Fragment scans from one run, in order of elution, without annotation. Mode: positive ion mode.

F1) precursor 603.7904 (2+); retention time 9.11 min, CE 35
645.331 [1000]
603.791 [583]
120.080 [533]
445.251 [421]
574.294 [412]
758.414 [275]
646.334 [208]
284.087 [198]
431.155 [161]
544.240 [143]

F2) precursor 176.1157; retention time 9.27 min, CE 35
71.068 [1000]
70.065 [844]
60.055 [392]
117.074 [111]
61.059 [77]
61.052 [72]
131.100 [40]

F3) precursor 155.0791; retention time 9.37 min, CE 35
110.071 [1000]
95.060 [664]
67.979 [647]
92.002 [598]
54.978 [594]
59.060 [581]
67.054 [581]
54.976 [502]

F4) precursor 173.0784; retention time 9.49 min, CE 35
173.078 [1000]
86.096 [239]
70.065 [193]
64.996 [173]
69.070 [166]
51.030 [148]

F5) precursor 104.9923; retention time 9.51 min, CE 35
95.049 [1000]
58.065 [962]
77.038 [737]
44.049 [725]
54.977 [539]
50.978 [466]
78.977 [461]
51.980 [448]
45.033 [422]
55.926 [414]

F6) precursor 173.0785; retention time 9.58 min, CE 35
173.078 [1000]
86.096 [359]
70.065 [355]
166.212 [272]

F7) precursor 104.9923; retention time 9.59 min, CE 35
58.065 [1000]
44.049 [797]
45.033 [759]
95.049 [667]
77.038 [653]
60.081 [582]
61.924 [467]
64.015 [456]
55.026 [421]
65.890 [411]

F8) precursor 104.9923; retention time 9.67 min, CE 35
95.049 [1000]
58.065 [691]
44.049 [512]
77.038 [507]
51.023 [483]
64.016 [369]
45.038 [343]
53.007 [335]

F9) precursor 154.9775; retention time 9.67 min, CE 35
110.071 [1000]
72.937 [669]
81.044 [503]
52.934 [472]
95.060 [469]
83.060 [433]
109.101 [433]
138.834 [369]
46.025 [342]

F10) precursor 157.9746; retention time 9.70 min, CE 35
58.065 [1000]
111.074 [813]
110.071 [719]
84.064 [442]
83.060 [440]
70.065 [389]
95.085 [336]
91.123 [313]
117.911 [313]
55.054 [298]

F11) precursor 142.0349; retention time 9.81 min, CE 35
81.070 [1000]
58.065 [648]
121.016 [643]
43.018 [541]
51.046 [421]
45.024 [408]

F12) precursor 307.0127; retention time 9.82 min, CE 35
261.030 [1000]
219.020 [291]
177.009 [203]
243.019 [193]
119.019 [118]
101.008 [102]
284.046 [72]
201.009 [67]
158.998 [46]

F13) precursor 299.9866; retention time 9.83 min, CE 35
98.975 [1000]
133.086 [812]
89.059 [781]
116.986 [404]
181.846 [390]

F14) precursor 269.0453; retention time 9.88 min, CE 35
223.013 [1000]
205.002 [221]
101.008 [182]
104.992 [163]
181.003 [140]
103.005 [137]
121.016 [110]
246.029 [109]
119.019 [106]
162.991 [54]

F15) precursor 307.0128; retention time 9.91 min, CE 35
261.030 [1000]
243.019 [668]
219.020 [256]
177.009 [197]
101.008 [187]
201.009 [162]
158.998 [130]
119.019 [126]
225.009 [80]
182.998 [48]

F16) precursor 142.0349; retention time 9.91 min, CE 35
81.069 [1000]
119.903 [621]
41.987 [602]
43.018 [565]
121.016 [562]
84.997 [554]
101.880 [530]
45.919 [523]
93.989 [518]
49.902 [497]

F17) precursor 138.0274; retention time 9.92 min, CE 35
65.011 [1000]
50.725 [601]
47.267 [472]
69.111 [454]
67.918 [447]
62.539 [415]
74.294 [380]

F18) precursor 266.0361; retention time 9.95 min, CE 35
149.096 [1000]
150.099 [787]
151.102 [487]
88.075 [462]
103.119 [413]
220.020 [367]
195.835 [357]
54.919 [353]
61.010 [309]

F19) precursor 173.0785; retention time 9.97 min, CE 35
173.078 [1000]
86.096 [255]
108.890 [196]
50.966 [188]
76.109 [173]

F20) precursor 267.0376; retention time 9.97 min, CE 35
221.016 [1000]
101.008 [355]
203.005 [264]
119.019 [250]
179.005 [227]
244.031 [100]
160.994 [87]
82.998 [47]

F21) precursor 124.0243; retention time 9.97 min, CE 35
42.034 [1000]
83.060 [442]
80.049 [77]

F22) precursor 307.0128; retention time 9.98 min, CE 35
261.030 [1000]
243.019 [635]
219.019 [305]
177.009 [219]
101.008 [218]
119.018 [163]
201.009 [149]
158.998 [106]
225.008 [68]
284.046 [56]

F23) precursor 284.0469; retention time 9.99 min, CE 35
73.028 [1000]
89.059 [866]
261.030 [761]
98.975 [617]
119.018 [332]
134.836 [323]
127.920 [320]
219.985 [318]
143.850 [318]
241.963 [317]

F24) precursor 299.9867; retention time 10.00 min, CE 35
98.975 [1000]
89.060 [929]
74.995 [492]
133.085 [447]
94.947 [443]
134.180 [439]
277.925 [435]
104.137 [401]
96.917 [380]

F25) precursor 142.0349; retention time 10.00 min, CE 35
81.069 [1000]
61.928 [675]
50.726 [518]
43.342 [507]
43.018 [487]
84.391 [482]
95.506 [468]
41.334 [466]
61.877 [461]
80.841 [431]

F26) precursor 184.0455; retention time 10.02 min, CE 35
103.006 [1000]
121.016 [973]
149.621 [890]
178.289 [748]
149.600 [673]
149.609 [646]
149.613 [520]
116.524 [513]
149.635 [463]
139.804 [461]

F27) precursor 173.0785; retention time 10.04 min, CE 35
173.078 [1000]
86.096 [175]
55.054 [155]
50.989 [143]
41.926 [141]
45.064 [134]
69.905 [131]

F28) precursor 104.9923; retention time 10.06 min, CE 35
95.049 [1000]
58.065 [646]
51.023 [486]
77.038 [382]
40.033 [318]

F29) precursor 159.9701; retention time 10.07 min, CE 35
50.725 [1000]
120.542 [727]
57.200 [721]
45.657 [660]
125.789 [643]
43.838 [642]
57.526 [630]
41.381 [630]
47.174 [624]
78.780 [613]

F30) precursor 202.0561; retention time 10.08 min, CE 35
142.158 [1000]
119.018 [977]
101.008 [809]
102.091 [767]
119.967 [746]
100.112 [715]
59.930 [619]
62.060 [586]
77.941 [491]
101.957 [380]

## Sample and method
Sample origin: Homo sapiens
Mass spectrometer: Thermo Orbitrap Fusion Lumos Tribrid
Sample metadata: method: HILIC positive; material: bone marrow serum; treatment: CD19 CAR T cell therapy; clinical group: leukemia, long-term responder to CD19 CAR T therapy; time: day 28 after CAR T infusion; outcome: Long-term responders
Project: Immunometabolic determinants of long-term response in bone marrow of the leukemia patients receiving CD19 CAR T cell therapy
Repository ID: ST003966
